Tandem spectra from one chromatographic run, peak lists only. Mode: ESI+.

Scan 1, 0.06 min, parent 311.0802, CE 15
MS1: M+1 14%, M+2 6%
  139.8644[25]
  173.0602[32]
  191.8693[30]
  197.0907[38]
  209.8678[39]
  209.8727[100]
  210.8707[75]
  228.8690[28]
  250.9000[79]
  268.9109[29]

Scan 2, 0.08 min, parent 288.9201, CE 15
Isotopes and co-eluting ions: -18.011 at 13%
  107.0245[44]
  128.1502[49]
  194.8672[100]
  199.0049[61]
  211.8666[83]
  212.8745[94]
  231.8674[64]
  242.8656[86]
  251.0437[47]
  256.8284[71]

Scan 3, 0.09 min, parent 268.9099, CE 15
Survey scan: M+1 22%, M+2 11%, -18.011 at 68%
  116.0622[46]
  136.0624[57]
  167.9156[57]
  190.8934[47]
  193.8764[61]
  209.8759[100]
  210.8830[50]
  213.8919[69]
  242.0773[46]
  252.1453[64]

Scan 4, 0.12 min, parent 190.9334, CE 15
  104.9585[10]
  107.0479[19]
  130.9014[22]
  132.9049[100]
  133.9015[11]
  135.0445[14]
  148.9154[18]
  150.9140[33]
  152.9052[33]
  154.9099[11]

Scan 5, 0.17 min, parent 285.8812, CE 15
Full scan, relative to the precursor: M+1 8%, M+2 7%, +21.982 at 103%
  192.8711[14]
  209.8729[100]
  210.8727[29]
  212.8696[11]
  227.8852[21]
  229.8316[11]
  229.8781[17]
  231.8895[11]
  245.8958[19]
  270.9922[9]

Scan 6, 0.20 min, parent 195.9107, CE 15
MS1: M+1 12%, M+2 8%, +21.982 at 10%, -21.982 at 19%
  120.9575[100]
  121.1009[59]
  133.9066[32]
  136.0467[42]
  136.8897[27]
  138.8905[60]
  138.9632[35]
  152.0606[40]
  152.9057[35]
  154.9035[36]

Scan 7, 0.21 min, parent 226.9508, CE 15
  127.0493[13]
  128.9086[40]
  132.9041[100]
  149.9094[16]
  150.9134[35]
  168.9143[11]
  172.9237[12]
  173.0498[16]
  190.9288[16]
  206.8258[11]

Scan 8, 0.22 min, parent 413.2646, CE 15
  204.8316[79]
  248.8041[55]
  260.7663[100]
  263.8627[66]
  264.7725[53]
  265.8120[75]
  295.8375[53]
  357.1982[55]
  362.7989[64]
  413.2652[72]

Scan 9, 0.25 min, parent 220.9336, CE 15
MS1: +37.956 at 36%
  105.9556[35]
  125.9824[100]
  130.9014[36]
  132.9057[49]
  133.9109[84]
  134.9012[52]
  145.9015[36]
  157.1667[62]
  165.9047[54]
  199.9767[54]

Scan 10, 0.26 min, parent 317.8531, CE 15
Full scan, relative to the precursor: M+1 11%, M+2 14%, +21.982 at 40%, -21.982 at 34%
  169.8437[66]
  180.8870[66]
  182.9520[89]
  195.1825[81]
  195.8657[81]
  220.8868[89]
  221.0871[74]
  223.8775[100]
  234.8639[60]
  311.3220[70]

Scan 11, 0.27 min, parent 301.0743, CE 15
  120.0795[47]
  172.8607[44]
  194.8792[45]
  196.8502[41]
  209.8731[68]
  212.8696[100]
  227.8828[65]
  232.8611[36]
  246.9031[43]
  283.8544[35]

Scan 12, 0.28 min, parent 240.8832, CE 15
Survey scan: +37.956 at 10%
  113.9660[37]
  132.9052[100]
  136.9075[37]
  139.9190[49]
  144.9305[33]
  146.9378[51]
  149.9041[33]
  151.9064[46]
  167.8755[38]
  208.0618[37]

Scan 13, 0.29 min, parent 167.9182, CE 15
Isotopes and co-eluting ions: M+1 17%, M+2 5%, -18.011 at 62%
  110.9573[100]
  116.9334[69]
  132.9057[75]
  134.9424[59]

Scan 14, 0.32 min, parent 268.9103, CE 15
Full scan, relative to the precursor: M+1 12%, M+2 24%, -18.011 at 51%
  106.9116[39]
  109.9955[29]
  154.8687[26]
  162.9091[22]
  171.8637[38]
  198.9286[30]
  210.8821[100]
  226.9138[33]
  230.8830[34]
  241.0435[23]

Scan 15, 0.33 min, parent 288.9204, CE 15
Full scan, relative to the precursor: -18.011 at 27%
  132.9044[52]
  164.8704[48]
  172.8631[80]
  172.8668[44]
  193.8667[57]
  194.8745[52]
  210.8753[57]
  213.8708[100]
  232.8288[76]
  251.8998[49]

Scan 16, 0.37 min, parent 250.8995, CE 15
  132.9015[53]
  140.1036[67]
  150.9160[43]
  152.8728[58]
  158.9255[100]
  167.9188[42]
  184.8648[68]
  190.9326[40]
  194.8969[58]
  219.8954[40]

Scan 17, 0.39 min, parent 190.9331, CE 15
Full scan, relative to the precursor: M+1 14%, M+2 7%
  107.0494[41]
  122.9661[11]
  124.9537[15]
  128.9408[11]
  130.8961[10]
  132.9046[100]
  134.8997[8]
  148.9103[15]
  150.9169[27]
  164.0660[11]

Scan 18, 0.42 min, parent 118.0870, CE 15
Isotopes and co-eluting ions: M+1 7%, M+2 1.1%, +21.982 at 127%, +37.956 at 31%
  118.0885[100]

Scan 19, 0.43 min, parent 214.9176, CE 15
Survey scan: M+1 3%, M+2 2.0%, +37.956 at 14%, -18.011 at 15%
  132.9054[89]
  133.9120[100]
  134.0634[36]
  140.9129[40]
  140.9207[53]
  145.9329[53]
  150.9145[41]
  154.9034[40]
  156.8900[40]
  201.0703[40]

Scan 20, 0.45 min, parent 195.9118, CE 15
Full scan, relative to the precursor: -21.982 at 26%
  110.1308[73]
  112.0751[63]
  116.9311[52]
  117.9324[89]
  121.9142[56]
  135.0803[89]
  135.8725[52]
  149.9201[52]
  152.9886[100]
  156.8983[96]

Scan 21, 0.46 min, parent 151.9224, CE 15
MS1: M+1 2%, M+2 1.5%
  111.6283[100]

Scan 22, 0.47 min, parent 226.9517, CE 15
  126.9271[14]
  132.9035[59]
  140.9101[13]
  149.9064[100]
  150.9070[21]
  150.9118[13]
  150.9170[16]
  156.8889[17]
  167.9165[25]
  168.9248[17]

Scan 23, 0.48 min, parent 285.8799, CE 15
  151.0258[12]
  171.9137[11]
  198.8626[11]
  209.8733[100]
  210.8769[22]
  211.8665[10]
  211.8735[13]
  227.8858[21]
  227.9050[11]
  250.8976[18]

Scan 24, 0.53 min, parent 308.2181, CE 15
  112.1127[18]
  192.8721[9]
  202.1119[9]
  207.8777[11]
  209.8737[100]
  210.8798[12]
  211.8713[11]
  216.1214[12]
  227.8824[12]
  250.8986[10]

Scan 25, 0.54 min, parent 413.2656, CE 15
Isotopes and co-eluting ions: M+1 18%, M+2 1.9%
  204.8316[81]
  213.9678[68]
  216.0154[70]
  234.8416[66]
  246.1414[66]
  265.8047[72]
  267.8039[87]
  321.0971[100]
  329.8687[68]
  374.0767[70]

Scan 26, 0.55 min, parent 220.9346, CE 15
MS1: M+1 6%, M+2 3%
  111.8947[49]
  132.9046[62]
  133.9126[100]
  134.9226[49]
  134.9613[59]
  146.9194[52]
  160.8626[48]
  164.1056[54]
  168.9248[41]
  169.9319[84]

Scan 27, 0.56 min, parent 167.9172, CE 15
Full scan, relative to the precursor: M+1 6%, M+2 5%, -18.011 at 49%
  126.9832[34]
  130.0438[55]
  157.0846[100]

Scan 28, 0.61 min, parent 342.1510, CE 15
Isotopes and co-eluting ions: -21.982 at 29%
  144.0675[19]
  174.9352[21]
  177.0611[66]
  191.0767[100]
  192.0761[29]
  207.0513[45]
  209.1901[21]
  256.0641[75]
  283.0760[52]
  297.9507[33]

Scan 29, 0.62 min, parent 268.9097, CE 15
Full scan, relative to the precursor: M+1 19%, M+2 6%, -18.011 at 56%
  109.9806[52]
  110.0711[81]
  134.8402[97]
  150.0941[58]
  154.0206[64]
  165.9413[48]
  173.0038[48]
  174.9085[100]
  224.0083[48]

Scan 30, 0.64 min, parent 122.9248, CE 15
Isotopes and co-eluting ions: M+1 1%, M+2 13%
  102.9288[20]
  106.1220[46]
  107.1376[84]
  107.9887[34]
  109.9518[100]
  110.9984[42]
  112.9961[42]
  118.9622[30]
  120.0564[76]
  120.1554[18]

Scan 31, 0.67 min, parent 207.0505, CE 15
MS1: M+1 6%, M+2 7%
  190.0479[100]

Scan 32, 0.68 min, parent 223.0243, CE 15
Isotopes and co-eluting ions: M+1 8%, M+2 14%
  164.9284[100]

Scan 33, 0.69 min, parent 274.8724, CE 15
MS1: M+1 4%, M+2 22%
  120.0008[50]
  164.9293[33]
  171.0394[30]
  180.9041[100]
  201.0428[93]
  208.9697[32]
  217.0117[56]
  218.8639[62]
  242.1033[49]
  256.9854[30]

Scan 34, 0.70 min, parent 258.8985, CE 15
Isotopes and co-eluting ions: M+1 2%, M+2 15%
  104.1073[56]
  105.1098[5]
  125.0003[100]
  166.0628[15]
  184.0736[16]

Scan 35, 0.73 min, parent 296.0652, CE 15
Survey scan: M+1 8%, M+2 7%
  104.1074[100]
  105.1117[5]
  236.9911[6]

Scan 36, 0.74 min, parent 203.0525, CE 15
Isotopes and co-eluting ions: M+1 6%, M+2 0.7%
  101.8960[49]
  119.8477[17]
  120.0801[15]
  125.0715[21]
  132.9630[10]
  203.0494[100]

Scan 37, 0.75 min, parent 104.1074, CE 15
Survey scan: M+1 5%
  104.1069[100]
  104.2837[6]
  104.2984[5]

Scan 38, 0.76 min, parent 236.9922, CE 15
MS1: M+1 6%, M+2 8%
  107.0593[40]
  108.0470[44]
  110.0726[35]
  117.0457[34]
  122.0612[48]
  134.0727[100]
  135.0829[63]
  160.0863[34]
  161.1140[55]
  195.0055[28]

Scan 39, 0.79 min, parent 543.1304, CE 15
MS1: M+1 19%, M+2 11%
  542.1445[1]
  543.1298[100]

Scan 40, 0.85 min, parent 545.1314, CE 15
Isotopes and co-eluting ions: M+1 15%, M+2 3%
  128.0334[6]
  128.0897[9]
  134.0256[14]
  136.0628[21]
  140.0813[7]
  216.0682[8]
  255.0996[8]
  414.0107[9]
  481.9743[10]
  545.1291[100]

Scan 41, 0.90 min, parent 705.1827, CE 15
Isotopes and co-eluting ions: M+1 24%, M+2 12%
  122.9256[1]
  160.9007[1]
  196.8800[2]
  201.9333[3]
  212.8512[1]
  218.8591[1]
  234.8324[1]
  329.0249[1]
  344.9992[1]
  705.1813[100]

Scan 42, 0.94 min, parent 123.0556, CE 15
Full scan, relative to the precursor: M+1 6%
  100.0689[2]
  106.0309[5]
  110.1122[2]
  118.0847[5]
  119.0356[2]
  119.1110[3]
  119.8447[5]
  121.0392[2]
  121.0831[4]
  123.0554[100]

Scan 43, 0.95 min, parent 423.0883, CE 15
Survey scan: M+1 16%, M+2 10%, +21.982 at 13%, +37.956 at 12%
  147.0130[48]
  180.9039[100]
  196.8816[59]
  201.9340[57]
  212.8533[67]
  218.8595[81]
  286.8503[52]
  336.7817[58]
  365.0966[85]
  423.0934[77]

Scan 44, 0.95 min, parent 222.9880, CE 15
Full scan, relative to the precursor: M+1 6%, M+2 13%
  125.0714[82]
  125.8952[100]
  133.1060[54]
  146.0650[72]
  161.0703[69]
  180.0987[59]
  181.0760[44]

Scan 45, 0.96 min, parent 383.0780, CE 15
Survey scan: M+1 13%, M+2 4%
  109.0751[31]
  123.0801[79]
  169.9885[35]
  194.9234[33]
  198.8730[44]
  201.9346[70]
  218.8600[91]
  220.9961[33]
  234.8348[100]
  264.9999[45]

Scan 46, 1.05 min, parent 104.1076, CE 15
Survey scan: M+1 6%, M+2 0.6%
  102.3025[100]

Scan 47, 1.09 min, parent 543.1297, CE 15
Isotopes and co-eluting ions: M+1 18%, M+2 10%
  121.0774[1]
  136.0618[1]
  137.0576[1]
  260.8644[1]
  270.1408[1]
  318.8182[2]
  331.0858[1]
  337.9606[1]
  407.2034[1]
  543.1301[100]

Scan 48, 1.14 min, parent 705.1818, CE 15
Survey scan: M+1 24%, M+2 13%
  365.1056[1]
  705.1816[100]

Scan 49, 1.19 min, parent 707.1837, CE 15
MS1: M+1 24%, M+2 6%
  136.0616[24]
  152.0569[18]
  250.0954[5]
  283.1722[7]
  348.0716[7]
  364.0745[5]
  365.1001[9]
  386.0448[8]
  633.1224[5]
  707.1837[100]

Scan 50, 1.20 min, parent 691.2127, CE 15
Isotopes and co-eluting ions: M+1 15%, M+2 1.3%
  136.0634[8]
  347.0954[6]
  348.0960[7]
  366.1075[9]
  370.0485[7]
  509.1515[5]
  510.1495[10]
  527.1507[6]
  528.1602[17]
  691.2145[100]

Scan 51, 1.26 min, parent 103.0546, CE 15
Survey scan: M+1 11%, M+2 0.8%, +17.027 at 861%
  103.0543[100]

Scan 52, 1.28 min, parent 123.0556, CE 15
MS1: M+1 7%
  102.1025[25]
  104.0569[9]
  106.0305[8]
  107.9468[13]
  108.0774[8]
  113.0442[13]
  113.8900[15]
  113.8994[11]
  115.8829[11]
  123.0557[100]

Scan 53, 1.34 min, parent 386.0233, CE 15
  136.0636[21]
  136.9320[78]
  149.0077[15]
  152.0577[16]
  174.0380[100]
  175.0000[13]
  184.9127[19]
  206.9829[25]
  250.9633[21]
  271.9911[15]

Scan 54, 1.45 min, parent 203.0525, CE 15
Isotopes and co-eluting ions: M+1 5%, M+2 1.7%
  109.9667[100]
  110.0368[52]
  112.1103[40]
  120.0210[65]
  120.9549[38]
  136.0637[71]
  136.9693[54]
  140.0527[36]
  142.9516[62]
  158.1271[68]

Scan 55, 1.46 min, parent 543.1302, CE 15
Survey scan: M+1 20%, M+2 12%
  119.0344[17]
  136.0589[23]
  136.0643[41]
  142.9488[16]
  175.0036[30]
  256.9547[21]
  359.0538[30]
  435.1025[16]
  511.7633[20]
  543.1347[100]

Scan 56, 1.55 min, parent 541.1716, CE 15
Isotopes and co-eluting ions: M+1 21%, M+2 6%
  126.9499[3]
  130.1270[3]
  136.0618[12]
  198.8834[3]
  217.0668[3]
  260.0366[3]
  347.0907[8]
  379.1158[8]
  379.1248[13]
  541.1719[100]

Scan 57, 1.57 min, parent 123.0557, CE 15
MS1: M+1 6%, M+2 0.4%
  102.0861[1]
  105.0441[1]
  106.0281[3]
  106.9112[1]
  107.0871[1]
  109.0441[1]
  111.1322[1]
  115.0484[1]
  123.0562[100]

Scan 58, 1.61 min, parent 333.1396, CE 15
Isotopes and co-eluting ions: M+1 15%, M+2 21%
  101.0172[100]
  115.0884[54]
  116.0697[89]
  124.0590[68]
  136.0604[65]
  160.0755[81]
  172.0182[54]
  204.0334[63]
  289.0724[100]
  333.1382[69]

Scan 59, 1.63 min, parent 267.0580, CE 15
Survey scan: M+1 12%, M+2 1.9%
  110.0740[81]
  132.1722[78]
  136.8382[87]
  152.0365[77]
  174.0247[100]
  177.9278[94]
  185.0391[86]
  207.9664[86]
  231.0417[83]
  258.7641[81]

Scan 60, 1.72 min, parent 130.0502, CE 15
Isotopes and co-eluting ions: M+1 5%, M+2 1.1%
  117.1554[100]

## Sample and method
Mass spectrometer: Waters SYNAPT G2-S
